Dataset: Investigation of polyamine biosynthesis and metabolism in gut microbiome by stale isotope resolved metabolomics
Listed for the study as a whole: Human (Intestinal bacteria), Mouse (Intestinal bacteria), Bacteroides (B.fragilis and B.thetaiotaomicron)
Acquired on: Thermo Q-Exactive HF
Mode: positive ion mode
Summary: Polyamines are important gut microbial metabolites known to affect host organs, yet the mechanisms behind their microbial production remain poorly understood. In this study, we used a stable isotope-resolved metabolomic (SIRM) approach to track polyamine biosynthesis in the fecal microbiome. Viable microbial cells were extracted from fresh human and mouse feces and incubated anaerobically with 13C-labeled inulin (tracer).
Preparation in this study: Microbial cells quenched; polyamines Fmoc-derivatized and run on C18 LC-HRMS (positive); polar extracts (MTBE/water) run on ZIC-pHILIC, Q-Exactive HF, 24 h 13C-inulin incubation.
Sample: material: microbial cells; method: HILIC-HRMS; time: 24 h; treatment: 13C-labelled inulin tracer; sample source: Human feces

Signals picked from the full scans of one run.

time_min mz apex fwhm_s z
5.52 133.032 1.6e7 10 1
5.52 258.181 6.8e6 11 1
5.52 114.092 5.3e6 5 -
5.52 151.061 4.8e6 11 1
5.52 148.043 2.8e6 10 1
5.52 260.188 2.6e6 11 -
5.58 86.097 1.1e7 4 -
5.59 114.092 5.8e6 2 -
5.59 130.050 2.2e6 4 -
5.60 102.128 1.7e7 7 -
5.60 119.090 3.9e6 1 -
5.60 104.053 2.2e6 1 -
5.65 102.128 9.8e6 1 -
5.70 118.086 1.2e8 15 1
5.70 102.128 2.3e7 3 1
5.70 114.092 6.9e6 10 -
5.70 74.061 4.6e6 19 -
5.70 80.050 3.4e6 12 -
5.73 102.128 9.0e6 2 -
5.78 102.128 1.1e7 4 -
5.88 205.097 2.7e7 6 1
5.88 102.128 1.6e7 3 -
5.88 188.070 1.3e7 4 1
5.88 159.092 1.2e7 4 1
5.88 114.092 7.6e6 13 1
5.88 129.102 4.3e6 8 1
5.88 130.050 3.9e6 4 -
5.88 171.149 2.5e6 4 1
5.88 80.050 2.3e6 4 -
6.00 72.081 2.2e6 1 -
6.00 74.061 3.6e6 2 -
6.03 102.128 1.8e7 9 1
6.03 80.050 2.6e6 13 -
6.10 148.060 2.4e7 41 -
6.10 102.128 1.9e7 7 -
6.10 114.092 6.6e6 5 -
6.10 72.081 3.0e6 4 -
6.10 136.021 2.2e6 5 -
6.15 114.092 7.4e6 1 -
6.15 130.050 4.0e6 2 1
6.19 72.081 3.6e6 4 -
6.21 102.128 2.5e7 4 1
6.22 74.061 4.1e6 14 -
6.28 102.128 1.8e7 6 -
6.28 72.081 7.4e6 3 -
6.29 130.050 3.0e6 13 -
6.33 119.090 2.7e6 3 -
6.35 102.128 2.2e7 7 1
6.35 72.081 1.4e7 7 1
6.35 114.092 6.9e6 14 -
6.35 104.071 3.3e6 3 1
6.35 80.050 3.2e6 14 -
6.35 74.097 2.3e6 13 1
6.43 130.086 2.3e6 4 -
6.45 119.090 3.4e6 5 1
6.48 72.082 9.9e6 2 -
6.50 118.086 5.7e7 17 1
6.50 102.128 1.4e7 3 1
6.50 244.092 3.9e6 12 1
6.52 72.081 9.7e6 7 -
6.56 119.090 2.3e6 5 -
6.57 102.128 1.7e7 7 -
6.61 130.050 2.9e6 5 -
6.64 72.081 5.5e6 2 -
6.64 80.050 2.9e6 8 -
6.68 72.081 2.7e6 2 -
6.70 102.128 2.5e7 2 1
6.70 74.097 2.2e6 7 -
6.71 130.086 1.1e7 16 1
6.71 166.053 7.7e6 13 1
6.71 114.092 6.7e6 27 -
6.71 72.081 2.5e6 2 -
6.73 149.027 3.2e6 12 1
6.73 130.050 2.3e6 2 -
6.77 117.074 2.9e6 7 -
6.77 70.066 2.4e6 2 -
6.77 102.128 1.4e7 1 -
6.85 80.050 2.4e6 3 -
6.85 116.071 1.3e8 6 1
6.85 102.128 2.4e7 7 1
6.85 152.057 7.3e6 12 1
6.89 117.074 7.0e6 2 -
6.94 102.128 2.4e7 3 -
6.96 166.053 4.1e6 5 -
6.97 114.092 7.5e6 8 -
6.98 116.071 2.9e8 14 1
6.98 102.128 3.5e7 2 1
6.98 70.066 1.4e7 2 -
6.98 166.053 5.5e6 3 -
6.98 74.061 5.0e6 3 -
6.98 80.050 3.7e6 5 1
6.98 73.065 2.5e6 2 1
7.01 102.128 2.2e7 1 1
7.01 80.050 2.6e6 2 -
7.08 102.128 1.7e7 2 -
7.08 70.066 9.8e6 7 -
7.12 102.128 3.4e7 5 -
7.12 182.081 1.8e7 9 1
7.12 70.066 1.5e7 4 1
7.12 114.092 8.6e6 14 -
7.12 166.053 5.9e6 6 -
7.12 74.061 4.7e6 4 -
7.12 80.050 3.5e6 2 -
7.12 136.021 2.7e6 4 -
7.12 116.066 2.6e6 1 1
7.12 165.054 2.5e6 6 1
7.12 136.076 2.5e6 4 -
7.12 116.067 2.3e6 2 1
7.13 70.066 5.4e6 2 1
7.20 70.066 3.6e6 4 -
7.20 166.053 3.3e6 4 -
7.25 102.128 2.7e7 2 -
7.25 166.053 3.1e6 3 -
7.26 114.092 5.9e6 3 -
7.27 80.050 2.7e6 10 -
7.28 114.092 3.8e6 1 -
7.28 260.197 2.7e6 17 1
7.31 74.061 3.7e6 22 -
7.35 148.060 1.1e7 49 -
7.40 114.092 5.9e6 13 -
7.40 80.050 2.6e6 11 -
7.43 288.203 3.3e6 17 1
7.49 102.128 2.4e7 3 -
7.49 160.133 7.2e7 14 1
7.49 146.117 1.5e7 16 -
7.49 161.136 6.2e6 14 1
7.49 162.112 2.9e6 20 -
7.49 177.114 2.9e6 24 -
7.50 102.128 2.6e7 3 -
7.56 116.071 2.9e6 9 -
7.57 175.108 2.6e6 20 -
7.59 102.128 4.1e7 3 -
7.59 114.092 6.9e6 19 -
7.59 80.050 3.4e6 7 -
7.59 74.097 2.5e6 4 -
7.66 102.128 2.6e7 3 -
7.67 74.061 3.2e6 7 -
7.67 80.050 2.6e6 2 -
7.71 80.050 2.2e6 8 -
7.76 102.128 3.2e7 4 -
7.76 122.081 6.2e6 11 -
7.92 114.092 4.7e6 10 -
7.95 102.128 3.1e7 2 -
8.00 74.061 3.8e6 5 -
8.06 102.128 4.1e7 8 -
8.06 80.050 2.8e6 30 -
8.06 74.097 2.3e6 6 -
8.07 74.061 4.7e6 3 -
8.10 102.128 3.4e7 6 -
8.20 102.128 4.1e7 4 -
8.20 120.066 1.6e7 23 1
8.20 114.092 6.0e6 19 -
8.20 74.061 5.0e6 5 -
8.20 246.181 2.9e6 13 -
8.27 274.187 3.2e6 15 1
8.28 102.128 4.4e7 5 -
8.28 74.061 5.2e6 5 1
8.28 74.097 2.3e6 1 -
8.36 114.092 4.8e6 5 -
8.40 74.097 3.0e6 2 1
8.41 102.128 6.0e7 6 -
8.41 114.092 7.3e6 3 -
8.41 80.050 3.5e6 3 -
8.41 90.055 2.9e6 3 -
8.51 90.055 5.6e6 3 -
8.54 90.055 6.5e6 1 -
8.56 90.055 7.8e6 3 -
8.57 156.077 4.2e7 20 1
8.57 212.095 2.1e7 92 1
8.57 279.159 6.9e6 47 1
8.57 114.092 6.4e6 11 -
8.57 149.023 5.8e6 2 1
8.57 192.032 5.2e6 13 1
8.57 275.258 3.1e6 47 -
8.57 130.050 2.3e6 2 -
8.58 102.128 4.3e7 4 -
8.58 90.055 1.1e7 3 -
8.65 90.055 1.3e7 2 -
8.69 90.055 1.6e7 4 -
8.74 102.128 6.2e7 4 -
8.74 90.055 2.7e7 5 1
8.74 114.092 6.4e6 8 -
8.74 80.050 3.1e6 3 -
8.74 74.097 2.8e6 15 -
8.74 73.065 2.3e6 3 1
8.77 80.050 2.4e6 2 -
8.81 80.050 2.4e6 4 -
8.84 90.055 2.3e7 4 -
8.84 114.092 5.7e6 6 -
8.85 90.056 1.1e7 2 -
8.88 90.055 1.6e7 2 -
8.92 90.055 9.7e6 2 -
8.97 102.128 8.3e7 9 -
8.97 80.050 3.0e6 3 -
8.97 74.097 3.0e6 2 -
8.97 73.065 2.5e6 2 1
9.00 434.189 3.1e6 21 -
9.01 102.128 9.0e7 5 1
9.01 114.092 7.1e6 18 -
9.01 80.050 3.4e6 3 -
9.01 74.097 2.8e6 5 -
9.01 73.065 2.8e6 1 -
9.03 191.130 5.5e6 25 1
9.03 436.195 4.1e6 21 1
9.03 189.123 3.8e6 25 1
9.04 438.202 3.7e6 19 1
9.06 102.128 1.0e8 3 -
9.06 147.076 4.4e7 19 1
9.06 74.061 4.5e6 6 -
9.06 74.097 2.9e6 4 -
9.12 148.060 2.3e7 17 -
9.18 130.050 2.0e7 17 1
9.20 73.065 2.4e6 4 1
9.20 102.128 1.4e8 2 -
9.20 114.091 6.2e6 2 -
9.20 74.061 4.4e6 4 -
9.20 104.071 3.4e6 7 -
9.20 74.097 3.0e6 6 -
9.20 101.060 2.5e6 2 -
9.20 146.092 2.3e6 15 1
9.23 102.128 9.8e7 5 -
9.23 130.050 1.5e7 7 -
9.23 114.092 5.0e6 2 -
9.23 150.067 2.8e6 10 -
9.24 74.061 2.2e6 1 -
9.26 74.061 2.3e6 1 -
9.26 152.074 2.5e6 11 -
9.26 149.064 2.3e6 11 -
9.31 73.065 2.3e6 5 1
9.32 74.061 3.8e6 2 -
9.33 102.128 1.6e8 3 1
9.33 103.131 1.0e7 21 -
9.33 101.060 3.4e6 8 -
9.33 80.050 3.0e6 13 -
9.37 118.086 2.6e7 14 1
9.37 104.071 5.1e6 11 -
9.37 74.061 4.3e6 9 -
9.37 74.097 2.9e6 14 -
9.37 80.050 2.8e6 6 -
9.38 102.128 9.7e7 6 -
9.49 80.050 2.5e6 5 -
9.49 106.086 2.2e6 5 -
9.50 102.128 1.1e8 5 -
9.50 118.086 3.3e7 12 1
9.50 114.092 6.4e6 18 -
9.50 104.071 6.1e6 9 1
9.50 101.060 4.3e6 1 -
9.54 101.060 3.1e6 1 -
9.56 102.128 6.4e7 4 -
9.58 134.045 5.9e6 10 -
9.58 114.092 5.7e6 4 -
9.58 192.078 4.5e6 10 1
9.58 101.060 3.7e6 7 1
9.58 190.071 2.6e6 10 1
9.66 102.128 1.1e8 4 -
9.66 74.061 4.1e6 6 -
9.66 106.050 4.0e6 3 -
9.66 104.071 2.8e6 4 -
9.67 152.074 4.8e6 7 -
9.69 148.060 1.2e8 7 1
9.69 102.128 1.2e8 4 -
9.69 130.050 2.0e7 2 1
9.69 175.071 9.8e6 5 1
9.69 114.092 9.2e6 6 1
9.69 134.045 7.4e6 3 1
9.69 137.055 5.3e6 11 -
9.69 80.050 3.4e6 2 1
9.69 194.048 3.3e6 6 1
9.69 153.077 3.2e6 5 -
9.69 171.149 2.6e6 2 1
9.69 136.021 2.5e6 35 1
9.70 73.065 3.4e6 2 1
9.70 101.060 3.2e6 2 -
9.70 133.086 2.2e6 2 1
9.73 80.050 3.4e6 5 -
9.73 76.040 3.2e6 5 1
9.76 150.067 3.0e6 4 -
9.82 102.128 9.9e7 2 -
9.82 74.061 4.4e6 9 -
9.82 74.097 3.1e6 9 -
9.82 80.050 3.0e6 2 -
9.82 73.065 2.7e6 3 1
9.90 102.128 9.4e7 7 -
9.90 74.061 4.9e6 2 -
9.90 80.050 3.4e6 6 -
9.91 176.103 2.9e7 15 1
9.91 159.076 1.1e7 15 1
9.98 102.128 8.3e7 6 -
9.98 80.050 3.0e6 5 -
9.98 74.097 2.6e6 4 -
10.02 134.045 7.0e6 9 -
10.02 114.092 6.0e6 12 -
10.02 74.061 3.8e6 17 -
10.03 192.032 1.2e7 15 1
10.03 137.055 4.8e6 12 -
10.03 146.027 3.7e6 9 1
10.03 218.150 2.8e6 13 1
10.03 184.073 2.6e6 23 -
10.07 146.027 3.7e6 9 -
10.23 80.050 2.9e6 3 -
10.23 102.128 7.3e7 3 -
10.23 114.092 6.4e6 6 -
10.28 102.128 7.2e7 4 -
10.28 80.050 2.8e6 1 -
10.32 80.050 3.0e6 2 -
10.34 102.128 8.0e7 6 -
10.37 136.021 2.3e6 2 -
10.40 241.031 1.8e7 13 -
10.41 114.092 7.3e6 10 -
10.41 74.061 4.5e6 2 -
10.41 80.050 3.4e6 5 -
10.41 73.065 2.5e6 2 -
10.47 102.128 8.3e7 5 -
10.47 114.092 6.2e6 1 -
10.47 74.097 3.2e6 18 -
10.47 80.050 3.1e6 2 -
10.48 73.065 2.6e6 1 1
10.60 102.128 7.0e7 4 -
10.60 114.092 7.2e6 15 -
10.60 80.050 3.3e6 19 -
10.60 74.097 3.0e6 6 -
10.69 102.128 4.8e7 5 1
10.71 74.097 2.3e6 3 -
10.78 168.029 3.9e6 31 1
10.84 102.128 5.3e7 4 -
10.84 74.097 2.5e6 5 -
10.84 80.050 2.4e6 6 -
10.89 74.097 2.3e6 1 -
10.93 102.128 5.7e7 4 -
10.96 114.091 7.1e6 24 1
10.96 103.131 4.3e6 19 -
10.96 74.097 3.4e6 3 -
10.96 80.050 3.4e6 2 -
10.97 102.128 6.6e7 1 1
10.97 74.061 4.7e6 2 -
10.97 73.065 2.9e6 2 1
11.06 74.097 2.4e6 6 -
11.07 246.181 2.7e6 13 1
11.11 102.128 5.2e7 7 -
11.11 74.097 2.8e6 4 -
11.11 80.050 2.7e6 9 -
11.18 114.092 4.8e6 2 -
11.18 74.061 2.4e6 4 -
11.21 114.092 4.8e6 3 -
11.25 233.956 2.6e6 14 1
11.27 74.097 2.4e6 12 -
11.33 114.092 6.7e6 2 -
11.36 80.050 2.6e6 6 -
11.38 102.128 4.5e7 3 -
11.38 74.061 3.5e6 3 -
11.38 74.097 2.8e6 2 -
11.43 114.092 6.8e6 7 -
11.43 80.050 3.0e6 5 -
11.43 74.097 2.9e6 7 -
11.46 102.128 4.0e7 4 -
11.53 74.061 3.4e6 4 -
11.53 74.097 2.6e6 2 -
11.53 80.050 2.4e6 5 -
11.55 102.128 5.1e7 11 -
11.55 114.092 6.3e6 16 -
11.72 74.097 2.3e6 8 -
11.76 74.097 2.8e6 2 -
11.76 114.092 5.6e6 4 -
11.76 74.061 3.4e6 3 -
11.82 102.128 3.7e7 10 -
11.82 74.061 3.3e6 3 -
11.82 74.097 2.6e6 4 -
11.99 102.128 2.5e7 5 -
11.99 277.103 3.5e6 11 1
12.00 74.061 2.9e6 7 -
12.00 102.128 4.5e7 4 -
12.06 114.092 7.6e6 36 -
12.06 74.061 4.6e6 2 -
12.06 74.097 3.8e6 5 -
12.06 80.050 3.4e6 13 -
12.06 102.128 3.4e7 7 -
12.08 74.061 2.8e6 3 -
12.14 74.097 2.5e6 1 -
12.15 74.061 2.9e6 3 -
12.18 102.128 2.3e7 3 -
12.25 102.128 2.8e7 4 -
12.25 104.107 4.1e6 3 -
12.25 74.097 2.5e6 4 -
12.27 104.107 5.7e6 2 -
12.33 102.128 3.0e7 5 -
12.33 104.107 6.6e6 4 1
12.33 74.097 2.4e6 4 -
12.33 73.065 2.3e6 6 -
12.37 74.061 2.6e6 4 -
12.40 104.107 5.9e6 6 -
12.42 102.128 3.5e7 2 -
12.42 74.061 3.8e6 3 -
12.42 74.097 3.1e6 3 -
12.45 74.061 2.4e6 3 -
12.50 102.128 3.3e7 6 -
12.50 114.091 5.9e6 2 -
12.50 74.061 3.3e6 4 -
12.50 80.050 2.5e6 6 -
12.51 74.097 3.0e6 4 -
12.61 74.097 2.9e6 4 -
